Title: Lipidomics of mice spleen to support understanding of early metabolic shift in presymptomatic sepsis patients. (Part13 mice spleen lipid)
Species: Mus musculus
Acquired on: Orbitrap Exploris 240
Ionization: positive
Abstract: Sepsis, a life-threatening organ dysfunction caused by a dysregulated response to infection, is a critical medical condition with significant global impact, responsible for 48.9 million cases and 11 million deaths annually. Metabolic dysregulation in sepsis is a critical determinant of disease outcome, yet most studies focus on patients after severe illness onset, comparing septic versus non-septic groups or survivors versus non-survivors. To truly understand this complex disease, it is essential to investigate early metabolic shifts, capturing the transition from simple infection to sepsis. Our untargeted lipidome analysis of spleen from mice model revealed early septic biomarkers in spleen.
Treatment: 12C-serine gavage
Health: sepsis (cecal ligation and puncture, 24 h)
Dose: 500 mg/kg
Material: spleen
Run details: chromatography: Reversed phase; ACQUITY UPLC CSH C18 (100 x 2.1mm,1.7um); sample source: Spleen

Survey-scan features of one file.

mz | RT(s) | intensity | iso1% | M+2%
576.572 | 829 | 8.5e5 | 40 | -
693.687 | 829 | 6.1e5 | - | -
790.656 | 829 | 5.3e5 | 53 | -
774.601 | 829 | 4.7e5 | 46 | -
795.612 | 829 | 4.3e5 | 53 | -
868.680 | 830 | 1.1e6 | 53 | 23
602.588 | 830 | 5.1e5 | 57 | -
667.670 | 830 | 4.9e5 | - | -
1371.163 | 830 | 4.6e5 | 131 | 99
696.239 | 830 | 4.1e5 | - | -
1370.161 | 830 | 2.7e5 | - | -
1101.301 | 830 | 2.5e5 | - | -
1278.222 | 830 | 2.3e6 | 110 | -
1204.239 | 830 | 2.3e6 | 104 | 105
1219.256 | 830 | 1.5e6 | 107 | 81
1143.222 | 830 | 1.3e6 | 86 | 65
792.670 | 830 | 1.1e6 | 70 | -
1142.221 | 830 | 1.1e6 | - | -
1257.106 | 830 | 8.3e5 | 120 | -
1116.319 | 830 | 7.6e5 | - | -
1427.226 | 830 | 4.7e5 | 101 | 103
1199.138 | 830 | 3.5e5 | 69 | -
900.652 | 830 | 3.4e5 | - | -
540.447 | 830 | 2.8e5 | - | -
1372.360 | 830 | 2.7e5 | 67 | -
1043.226 | 830 | 2.6e5 | - | -
708.512 | 831 | 2.1e6 | 52 | -
848.638 | 831 | 1.5e6 | 56 | 26
1218.255 | 831 | 1.2e6 | - | -
1102.316 | 831 | 8.9e5 | 102 | 107
666.603 | 831 | 6.8e5 | - | -
1160.362 | 831 | 6.4e5 | 53 | 46
1262.193 | 831 | 5.7e5 | 123 | -
1159.362 | 831 | 5.3e5 | - | -
800.616 | 831 | 5.1e5 | 50 | -
883.770 | 831 | 4.9e5 | 64 | -
1202.225 | 831 | 4.9e5 | 119 | -
855.740 | 831 | 4.8e5 | - | -
1039.250 | 831 | 4.7e5 | 73 | 95
1323.328 | 831 | 4.5e5 | 130 | 109
869.755 | 831 | 4.4e5 | - | -
1158.362 | 831 | 4.3e5 | - | -
1042.242 | 831 | 4.1e5 | - | -
837.682 | 831 | 3.9e5 | - | -
1245.126 | 831 | 3.9e5 | - | -
950.803 | 831 | 3.4e5 | 65 | -
894.634 | 831 | 2.9e5 | - | -
895.639 | 831 | 2.7e5 | - | -
1106.316 | 831 | 2.7e5 | - | -
1416.223 | 831 | 2.6e5 | - | -
1277.204 | 831 | 2.5e5 | - | -
572.437 | 831 | 2.5e5 | - | -
1120.324 | 831 | 2.4e5 | - | -
664.588 | 832 | 1.5e6 | 48 | -
1269.265 | 832 | 1.0e6 | 73 | 43
669.544 | 832 | 9.6e5 | 46 | -
789.684 | 832 | 6.7e5 | 56 | -
685.517 | 832 | 5.8e5 | 43 | -
756.635 | 832 | 3.6e5 | - | -
1322.325 | 832 | 3.3e5 | - | -
724.535 | 832 | 3.1e5 | - | -
822.623 | 832 | 3.0e5 | - | -
1444.381 | 832 | 9.0e5 | 130 | -
766.655 | 832 | 3.6e5 | 73 | -
512.416 | 832 | 2.9e5 | - | -
628.378 | 832 | 2.4e5 | - | -
1082.254 | 833 | 2.7e6 | 97 | 100
1054.222 | 833 | 9.8e5 | 85 | 85
1068.239 | 833 | 7.7e5 | 104 | 94
1052.208 | 833 | 4.3e5 | - | -
624.236 | 833 | 2.8e5 | 59 | -
698.255 | 834 | 2.4e6 | 69 | 54
684.570 | 834 | 2.2e6 | - | -
705.689 | 834 | 1.2e6 | 48 | -
808.618 | 834 | 6.5e5 | - | -
691.672 | 834 | 4.3e5 | - | -
892.541 | 834 | 2.4e5 | - | -
1332.224 | 834 | 6.6e5 | - | -
1341.335 | 834 | 5.9e5 | 88 | -
620.598 | 835 | 1.4e6 | - | -
1102.316 | 835 | 1.3e6 | - | -
827.701 | 835 | 9.8e5 | - | -
1287.271 | 835 | 9.0e5 | - | -
1103.317 | 836 | 1.6e6 | 70 | -
1185.311 | 836 | 1.5e6 | - | -
1088.323 | 836 | 1.4e6 | - | -
268.978 | 836 | 1.2e6 | - | -
1086.322 | 836 | 1.0e6 | - | -
1447.255 | 836 | 8.8e5 | - | -
638.656 | 836 | 8.1e5 | - | -
227.449 | 836 | 8.1e5 | - | -
1236.360 | 836 | 7.2e5 | - | -
305.082 | 836 | 7.1e5 | - | -
305.342 | 836 | 6.9e5 | - | -
1234.357 | 836 | 6.3e5 | - | -
1172.304 | 836 | 3.1e6 | 94 | -
1221.489 | 836 | 2.8e6 | - | -
1223.530 | 836 | 2.7e6 | 70 | -
1186.309 | 836 | 2.6e6 | 71 | -
203.086 | 836 | 2.5e6 | - | -
1224.157 | 836 | 2.2e6 | - | -
1247.355 | 836 | 2.2e6 | - | -
1177.299 | 836 | 2.1e6 | 61 | 39
359.028 | 836 | 2.0e6 | 38 | -
1310.195 | 836 | 1.9e6 | 80 | 95
355.070 | 836 | 1.8e6 | 30 | -
299.062 | 836 | 1.7e6 | - | -
1162.284 | 836 | 1.1e6 | 83 | 91
1366.258 | 836 | 1.1e6 | 135 | -
1205.325 | 836 | 1.1e6 | 112 | -
764.574 | 836 | 1.0e6 | - | -
285.010 | 836 | 1.0e6 | - | -
305.092 | 836 | 9.3e5 | - | -
305.591 | 836 | 9.3e5 | - | -
1388.287 | 836 | 7.7e5 | - | -
445.120 | 836 | 7.3e5 | - | -
1155.182 | 836 | 6.8e5 | 72 | -
1189.304 | 836 | 6.7e5 | - | -
1284.274 | 836 | 6.6e5 | - | -
1119.325 | 836 | 5.7e5 | - | -
438.379 | 836 | 5.0e5 | - | -
1140.211 | 837 | 9.9e5 | 92 | -
429.089 | 837 | 6.4e5 | - | -
1157.182 | 838 | 8.0e5 | - | -
1392.189 | 838 | 6.6e5 | - | -
823.667 | 838 | 4.9e5 | - | -
1069.368 | 838 | 3.1e6 | 77 | 45
1068.367 | 838 | 2.8e6 | - | -
1298.232 | 838 | 9.6e5 | - | -
998.288 | 838 | 9.4e5 | - | -
1041.191 | 838 | 9.3e5 | - | -
963.252 | 838 | 7.5e5 | - | -
751.560 | 838 | 5.5e5 | 73 | -
1082.373 | 839 | 2.0e6 | 92 | 80
564.644 | 839 | 1.9e6 | 44 | -
936.305 | 839 | 1.3e6 | 89 | 70
1446.257 | 839 | 1.1e6 | - | -
685.436 | 839 | 1.1e6 | - | -
984.295 | 839 | 1.1e6 | - | -
983.296 | 839 | 1.1e6 | - | -
999.289 | 839 | 1.1e6 | 64 | -
828.650 | 839 | 1.0e6 | - | -
1081.361 | 839 | 9.9e5 | - | -
829.653 | 839 | 9.0e5 | - | -
1279.223 | 839 | 9.0e5 | 124 | 65
833.605 | 839 | 8.0e5 | 46 | -
1265.209 | 839 | 7.0e5 | - | -
1072.305 | 839 | 6.8e5 | - | -
1278.222 | 839 | 6.6e5 | - | -
684.203 | 839 | 4.5e5 | 64 | -
1113.340 | 840 | 1.8e6 | 103 | 63
1112.339 | 840 | 1.5e6 | - | -
982.295 | 840 | 1.0e6 | - | -
1307.290 | 840 | 2.9e5 | - | -
549.507 | 840 | 2.5e5 | - | -
514.395 | 840 | 2.4e5 | - | -
1324.321 | 840 | 1.4e6 | - | -
1322.323 | 840 | 1.1e6 | - | -
664.587 | 840 | 8.6e5 | - | -
669.543 | 840 | 7.3e5 | - | -
1326.320 | 840 | 7.2e5 | 77 | -
1285.274 | 840 | 6.8e5 | 115 | -
744.242 | 840 | 6.5e5 | 70 | -
1309.300 | 840 | 5.2e5 | - | -
808.622 | 840 | 4.6e5 | - | -
1415.223 | 840 | 2.7e5 | 106 | -
685.517 | 840 | 2.4e5 | - | -
1116.338 | 841 | 1.3e6 | 85 | 67
967.317 | 841 | 4.0e5 | 85 | 52
966.317 | 841 | 3.9e5 | - | -
1283.306 | 841 | 2.9e5 | - | -
1140.734 | 841 | 1.6e6 | 70 | 30
776.653 | 841 | 6.6e5 | 45 | -
1067.644 | 841 | 6.5e5 | 79 | -
1202.225 | 841 | 6.0e5 | 119 | -
1178.382 | 841 | 3.2e5 | - | -
1084.669 | 841 | 3.0e5 | - | -
1133.349 | 842 | 2.8e6 | 58 | 27
1218.255 | 842 | 2.4e6 | 114 | -
1103.319 | 842 | 1.5e6 | 89 | 69
1102.318 | 842 | 1.3e6 | - | -
1080.235 | 842 | 9.9e5 | 102 | -
1199.137 | 842 | 9.3e5 | 61 | 40
1095.216 | 842 | 9.0e5 | 91 | 92
1079.237 | 842 | 7.4e5 | - | -
1197.139 | 842 | 7.3e5 | 97 | -
1083.239 | 842 | 4.1e5 | 63 | -
1217.236 | 842 | 2.7e5 | - | -
593.598 | 843 | 1.1e6 | 41 | -
666.687 | 843 | 9.7e5 | 50 | -
1159.184 | 843 | 5.1e5 | 100 | 108
654.567 | 843 | 4.1e5 | - | -
812.697 | 843 | 3.8e5 | - | -
1039.250 | 843 | 3.2e5 | 84 | 104
424.363 | 843 | 2.7e5 | - | -
951.198 | 843 | 2.5e5 | - | -
828.684 | 843 | 3.7e5 | 66 | -
615.580 | 843 | 2.7e5 | - | -
967.226 | 844 | 1.1e6 | 89 | 56
966.226 | 844 | 1.1e6 | - | -
